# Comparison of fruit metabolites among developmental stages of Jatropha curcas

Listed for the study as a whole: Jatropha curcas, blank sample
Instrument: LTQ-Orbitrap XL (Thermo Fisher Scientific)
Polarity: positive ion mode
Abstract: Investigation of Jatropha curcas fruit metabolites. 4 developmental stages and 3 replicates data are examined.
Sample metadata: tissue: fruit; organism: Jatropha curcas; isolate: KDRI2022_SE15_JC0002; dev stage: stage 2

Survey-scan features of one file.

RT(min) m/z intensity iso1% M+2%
13.67 102.091 2.7e6 - -
13.73 286.092 1.2e6 12 -
13.76 217.155 2.4e6 10 -
13.76 121.122 9.5e5 - -
13.76 144.065 7.9e5 - -
13.76 447.208 7.6e5 20 -
13.79 315.071 6.8e6 14 1
13.79 333.081 2.8e6 14 2
13.86 512.160 1.7e6 22 3
13.92 433.229 9.4e5 20 -
14.02 102.091 2.7e6 - -
14.02 158.003 1.4e6 - -
14.06 121.122 8.4e5 - -
14.09 139.039 7.1e5 11 -
14.15 245.065 6.1e6 11 2
14.15 227.055 2.6e6 11 1
14.15 209.044 2.3e6 10 -
14.15 166.086 1.6e6 8 -
14.15 139.039 1.1e6 6 -
14.17 345.081 6.9e6 15 2
14.17 262.092 2.2e6 11 1
14.33 406.035 1.9e6 17 2
14.33 254.138 1.7e6 14 -
14.33 425.066 1.1e6 18 -
14.36 102.091 2.7e6 - -
14.39 282.019 6.9e5 - -
14.45 430.065 1.0e6 15 4
14.49 145.049 7.9e5 - -
14.52 166.086 2.5e6 - -
14.52 158.003 1.8e6 - -
14.61 120.081 2.3e6 8 -
14.64 166.086 3.2e7 0 -
14.64 167.090 3.2e6 4 -
14.66 102.091 2.0e6 - -
14.75 102.091 2.8e6 - -
14.75 121.122 7.3e5 - -
14.82 195.123 1.3e6 9 -
14.82 240.180 7.9e5 10 -
14.88 158.003 1.8e6 - -
14.94 219.134 3.4e6 11 -
15.03 102.091 2.7e6 - -
15.07 246.145 8.5e5 9 -
15.10 220.118 8.7e6 10 1
15.19 102.091 2.8e6 - -
15.19 260.160 8.6e5 11 -
15.19 121.122 6.9e5 - -
15.25 102.091 2.8e6 - -
15.44 203.139 2.5e6 9 1
15.44 233.149 1.2e6 11 -
15.44 189.123 9.5e5 8 -
15.63 102.091 2.8e6 - -
15.73 247.128 9.6e5 11 -
15.79 102.091 2.4e6 - -
15.79 261.144 1.0e6 12 1
15.86 158.003 2.0e6 - -
15.86 289.070 1.0e6 17 -
16.01 102.091 2.8e6 - -
16.05 158.003 2.0e6 - -
16.27 229.154 1.3e6 14 1
16.33 102.091 2.8e6 - -
16.43 502.118 2.3e6 22 3
16.52 102.091 2.6e6 - -
16.52 304.186 7.2e5 17 -
16.55 158.003 1.9e6 - -
16.65 208.060 1.2e6 11 -
16.74 102.091 2.5e6 - -
16.74 355.102 1.2e6 15 -
16.77 461.224 8.3e5 17 -
16.80 102.091 2.7e6 - -
16.83 158.003 2.2e6 5 -
16.93 158.003 2.0e6 - -
17.08 200.092 1.7e6 13 -
17.11 453.139 6.8e6 23 2
17.14 599.160 3.3e6 27 6
17.14 581.149 1.4e6 32 5
17.17 102.091 2.6e6 - -
17.20 281.113 7.2e5 16 20
17.23 205.097 6.0e6 13 1
17.23 231.170 2.0e6 12 -
17.23 188.070 9.1e5 14 -
17.32 102.091 2.6e6 - -
17.35 315.071 4.5e6 14 2
17.35 502.118 3.4e6 21 3
17.35 485.092 9.3e5 18 -
17.35 333.081 9.3e5 13 -
17.35 986.204 8.9e5 41 17
17.48 102.091 2.4e6 - -
17.48 579.149 1.2e6 33 5
17.48 331.102 8.4e5 15 -
17.51 158.003 1.8e6 - -
17.58 102.091 2.5e6 - -
17.58 1258.156 1.1e6 56 18
17.61 102.091 2.4e6 - -
17.61 725.207 8.5e5 37 9
17.67 342.175 2.0e6 14 -
17.67 163.096 1.0e6 8 -
17.67 325.149 7.1e5 11 -
17.84 158.003 2.0e6 - -
17.84 215.607 1.1e6 23 -
17.90 158.003 2.2e6 - -
17.99 312.165 1.3e6 14 -
18.06 102.091 3.0e6 - -
18.15 158.003 2.0e6 - -
18.15 467.081 9.5e5 23 -
18.27 583.165 1.0e7 29 5
18.27 565.154 2.4e6 27 4
18.29 102.091 2.8e6 - -
18.32 957.084 1.0e6 44 14
18.35 102.091 2.6e6 - -
18.35 257.138 8.4e5 15 -
18.38 438.103 2.7e6 20 1
18.46 467.118 4.3e6 23 2
18.49 147.044 7.6e6 10 -
18.49 449.107 3.7e6 23 2
18.51 339.107 2.6e7 18 1
18.54 147.044 7.9e6 10 -
18.54 409.071 8.1e5 20 -
18.57 481.061 7.5e5 22 -
18.65 102.091 2.7e6 - -
18.72 102.091 2.5e6 - -
18.72 158.003 1.8e6 - -
18.72 406.164 1.5e6 17 5
18.81 158.003 1.9e6 - -
18.88 997.078 1.1e6 50 16
18.97 245.186 7.2e5 13 -
19.00 581.149 3.2e6 28 6
19.03 102.091 2.6e6 - -
19.06 291.086 6.5e6 16 1
19.06 941.088 1.4e6 43 13
19.19 369.118 1.2e6 19 -
19.22 437.144 1.4e7 24 2
19.30 467.081 4.3e6 21 3
19.30 102.091 2.7e6 - -
19.30 654.130 1.2e6 29 6
19.44 970.115 3.7e6 44 15
19.44 289.142 2.1e6 35 -
19.47 783.067 1.8e7 38 11
19.57 245.186 8.8e5 12 -
19.60 941.088 4.6e6 44 14
19.63 799.061 3.1e6 38 10
19.63 102.091 2.8e6 - -
19.63 1128.136 2.0e6 49 19
19.63 1171.167 8.9e5 53 20
19.78 102.091 2.5e6 - -
19.78 959.099 1.2e6 39 14
19.78 1146.147 7.0e5 57 18
19.81 306.134 1.0e6 38 -
19.93 565.154 1.4e7 29 6
19.99 451.123 3.3e6 23 2
20.02 433.112 1.1e6 24 3
20.05 605.149 3.0e6 27 6
20.05 102.091 2.5e6 - -
20.05 965.088 1.8e6 50 13
20.05 299.076 1.5e6 14 -
20.05 437.107 9.4e5 22 -
20.14 102.091 2.7e6 - -
20.23 801.077 3.0e6 37 11
20.23 988.125 1.0e6 45 14
20.39 158.003 1.8e6 - -
20.39 1144.131 1.5e6 54 18
20.42 957.083 2.4e6 46 14
20.42 939.073 7.1e5 46 11
20.51 412.217 1.9e6 18 -
20.56 449.107 3.5e7 23 4
20.59 102.091 2.5e6 - -
20.67 1122.126 8.8e5 52 17
20.70 783.067 2.7e6 40 10
20.73 102.091 2.2e6 - -
20.79 302.207 1.2e6 18 -
20.87 997.078 4.3e6 48 16
20.87 1184.127 1.1e6 56 20
20.93 449.107 2.2e7 23 3
20.98 412.217 1.2e6 18 -
21.01 102.091 2.7e6 - -
21.06 158.003 1.4e6 - -
21.20 102.091 2.6e6 - -
21.20 781.051 1.6e6 36 -
21.26 619.092 2.8e6 29 6
21.34 799.061 1.2e7 37 11
21.40 986.109 2.9e6 46 -
21.40 158.003 1.5e6 - -
21.51 491.117 2.3e6 26 3
21.60 413.181 4.1e6 50 -
21.60 102.091 2.5e6 - -
21.60 997.078 2.2e6 45 16
21.68 398.176 1.7e7 47 -
21.68 795.346 2.5e6 45 11
21.68 102.091 2.4e6 - -
21.68 212.118 1.6e6 14 -
21.68 882.215 7.5e5 83 -
21.79 102.091 2.4e6 - -
21.79 158.003 1.8e6 - -
21.85 430.174 1.1e7 52 -
21.90 595.165 3.9e6 29 5
21.93 415.168 1.5e7 49 -
21.93 102.091 2.6e6 - -
21.93 829.330 2.4e6 50 12
21.95 589.155 1.1e6 35 5
22.01 435.118 7.7e5 - -
22.06 771.103 5.6e6 39 10
